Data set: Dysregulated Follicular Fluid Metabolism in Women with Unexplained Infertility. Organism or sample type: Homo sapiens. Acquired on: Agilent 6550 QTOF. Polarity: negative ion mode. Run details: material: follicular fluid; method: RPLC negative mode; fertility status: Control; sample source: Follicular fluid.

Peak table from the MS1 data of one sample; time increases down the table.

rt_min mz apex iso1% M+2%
0.65 270.9020 1.0e3 - -
0.65 178.9868 6.6e2 - -
0.65 242.9786 6.1e2 - -
0.65 268.7878 5.1e2 - -
0.65 212.9927 4.3e2 - -
0.65 166.9881 3.5e2 - -
0.65 128.9937 3.2e2 - -
0.65 278.9333 3.1e2 - -
0.67 110.9029 5.7e2 - -
0.67 310.9094 4.4e2 - -
0.67 276.9827 4.1e2 - -
0.67 315.8275 3.5e2 - -
0.70 192.9849 7.1e2 - -
0.70 228.9854 6.2e2 - -
0.70 256.8176 6.0e2 - -
0.70 326.9845 4.0e2 - -
0.70 194.9841 3.5e2 - -
0.70 288.8707 3.3e2 - -
0.72 135.8910 8.4e2 - -
0.72 154.9879 6.1e2 - -
0.72 348.8793 5.5e2 - -
0.72 292.9780 5.0e2 - -
0.72 130.9194 4.0e2 - -
0.72 157.8993 3.7e2 - -
0.73 154.9489 1.1e3 - -
0.73 260.9252 5.0e2 - -
0.73 356.9134 4.5e2 - -
0.73 252.9862 4.3e2 - -
0.73 176.9124 3.6e2 - -
0.75 168.9432 9.7e2 - -
0.75 127.8662 5.0e2 - -
0.75 186.9942 4.4e2 - -
0.75 142.9131 3.3e2 - -
0.77 209.8284 3.6e2 - -
0.77 171.0158 3.1e2 - -
0.77 263.8419 3.0e2 - -
0.78 262.7736 7.5e2 - -
0.78 306.9308 6.0e2 - -
0.78 170.9842 5.1e2 - -
0.78 262.9854 4.7e2 - -
0.78 187.8677 4.2e2 - -
0.78 130.9214 4.1e2 - -
0.78 238.8903 3.8e2 - -
0.78 258.7585 3.7e2 - -
0.80 270.8989 8.6e2 - -
0.80 202.9573 4.5e2 - -
0.80 324.9842 3.3e2 - -
0.80 302.9817 3.2e2 - -
0.82 156.9475 1.2e3 - -
0.82 242.9809 8.1e2 - -
0.82 162.9969 5.9e2 - -
0.82 280.9776 5.5e2 - -
0.82 281.2429 5.1e2 - -
0.83 182.9486 9.0e2 - -
0.83 162.0148 6.4e2 - -
0.83 228.9523 5.2e2 - -
0.83 202.8234 3.8e2 - -
0.83 144.9885 3.7e2 - -
0.85 154.9443 1.1e3 - -
0.85 117.9243 7.8e2 - -
0.85 254.9336 6.1e2 - -
0.85 186.8672 5.6e2 - -
0.85 276.9857 3.8e2 - -
0.90 156.9508 1.4e3 - -
0.90 208.8968 9.7e2 - -
0.90 254.9812 6.8e2 - -
0.90 358.9863 4.1e2 - -
0.90 229.8689 3.8e2 - -
0.91 163.8359 1.2e3 - -
0.91 192.8814 5.2e2 - -
0.91 178.8355 5.1e2 - -
0.91 232.9781 3.8e2 - -
0.93 165.8334 6.0e2 - -
0.93 306.9925 4.0e2 - -
0.95 660.3114 7.1e2 - -
0.98 141.8856 4.6e3 - -
0.98 131.8853 4.5e3 - -
1.13 181.9615 1.6e3 - -
1.19 646.7836 5.1e3 - -
1.19 644.7856 4.4e3 - -
1.19 702.7432 3.7e3 - -
1.19 152.9733 2.7e3 - -
1.25 935.1053 4.3e3 - -
1.25 989.0698 4.2e3 - -
1.25 128.0308 3.8e3 - -
1.25 689.0070 3.4e3 - -
1.25 322.0599 2.3e3 - -
1.25 734.9843 2.0e3 - -
1.25 127.0463 1.5e3 - -
1.25 117.0499 1.3e3 - -
1.33 164.0666 3.3e3 - -
1.33 488.8864 2.1e3 - -
1.33 427.0931 1.7e3 - -
1.33 173.0898 1.6e3 - -
1.33 111.0041 1.3e3 - -
1.33 191.0148 1.2e3 - -
1.33 798.9548 9.8e2 - -
1.41 765.2399 4.7e3 34 -
1.41 367.0508 4.4e3 - -
1.41 823.1977 3.7e3 - -
1.41 639.0873 3.6e3 - -
1.41 187.0368 3.1e3 - -
1.41 697.0444 2.8e3 - -
1.41 681.0313 2.6e3 - -
1.41 679.0347 2.5e3 - -
1.41 881.1539 1.8e3 - -
1.41 263.0008 1.6e3 - -
1.41 736.9902 1.3e3 - -
1.41 137.0200 1.0e3 - -
1.41 121.0260 1.0e3 - -
1.41 379.0663 9.5e2 - -
1.48 178.0454 3.6e3 - -
1.48 494.9285 3.4e3 - -
1.48 683.1267 3.3e3 - -
1.48 483.1808 3.1e3 - -
1.48 438.9675 2.8e3 - -
1.48 661.1465 2.4e3 - -
1.48 398.1873 1.7e3 - -
1.48 476.9187 1.6e3 - -
1.48 741.0864 1.6e3 - -
1.48 211.9966 1.3e3 - -
1.48 170.8286 1.2e3 - -
1.48 705.0491 1.2e3 - -
1.48 699.0423 1.2e3 - -
1.48 756.9959 1.1e3 - -
1.48 799.0449 9.7e2 - -
1.48 283.2581 9.6e2 - -
1.48 743.0811 8.4e2 - -
1.48 534.8742 7.2e2 - -
1.54 513.1617 5.0e3 - -
1.54 313.0734 3.2e3 - -
1.54 418.9609 3.1e3 - -
1.54 236.8498 2.7e3 - -
1.54 273.8200 2.7e3 - -
1.54 275.8164 2.5e3 - -
1.54 625.1015 2.4e3 - -
1.54 416.9820 2.2e3 - -
1.54 281.0629 2.1e3 - -
1.54 571.1189 2.1e3 - -
1.54 146.0771 1.9e3 - -
1.54 491.1810 1.6e3 - -
1.54 647.0911 1.5e3 - -
1.54 384.0285 1.2e3 - -
1.54 803.0644 8.1e2 - -
1.60 422.9878 4.7e3 - -
1.60 420.9579 2.8e3 - -
1.60 444.9732 2.5e3 - -
1.60 142.0617 2.2e3 - -
1.60 144.0416 1.7e3 - -
1.60 424.9880 1.6e3 - -
1.60 441.9757 1.6e3 - -
1.60 335.0498 1.5e3 - -
1.60 476.9812 1.3e3 - -
1.60 348.9810 1.1e3 - -
1.60 178.8924 1.0e3 - -
1.60 341.0008 9.7e2 - -
1.60 318.8254 9.7e2 - -
1.60 168.8309 9.2e2 - -
1.60 363.9985 8.9e2 - -
1.60 242.9805 8.0e2 - -
1.60 464.8980 6.2e2 - -
1.62 362.0338 4.3e3 - -
1.62 234.8526 4.0e3 - -
1.62 336.0572 3.5e3 - -
1.62 306.0443 2.4e3 - -
1.62 691.1284 2.2e3 43 -
1.62 538.9679 1.8e3 - -
1.62 294.8072 1.5e3 - -
1.62 502.9326 1.3e3 - -
1.62 350.0739 1.2e3 - -
1.62 540.9655 1.2e3 - -
1.62 228.9792 8.8e2 - -
1.62 662.1476 7.9e2 - -
1.62 238.8835 7.2e2 - -
1.62 296.8062 7.1e2 - -
1.62 354.7650 6.7e2 - -
1.62 268.9789 6.7e2 - -
1.67 260.8667 2.8e3 - -
1.67 542.9974 2.3e3 - -
1.67 346.9834 1.7e3 - -
1.67 179.8358 1.2e3 - -
1.67 255.2253 1.1e3 - -
1.67 491.0386 8.8e2 - -
1.67 600.9431 8.1e2 - -
1.67 117.9638 7.2e2 - -
1.67 611.1322 5.9e2 - -
1.68 596.9262 1.2e3 - -
1.68 598.9218 9.8e2 - -
1.68 208.9692 7.7e2 - -
1.68 266.9785 7.3e2 - -
1.68 181.8318 7.1e2 - -
1.68 380.0408 6.8e2 - -
1.68 270.9793 6.7e2 - -
1.68 337.0565 6.4e2 - -
1.68 320.8229 5.9e2 - -
1.68 442.9854 5.8e2 - -
1.68 149.9975 5.6e2 - -
1.70 176.8950 3.4e3 - -
1.70 379.0085 1.2e3 - -
1.70 367.0246 9.2e2 - -
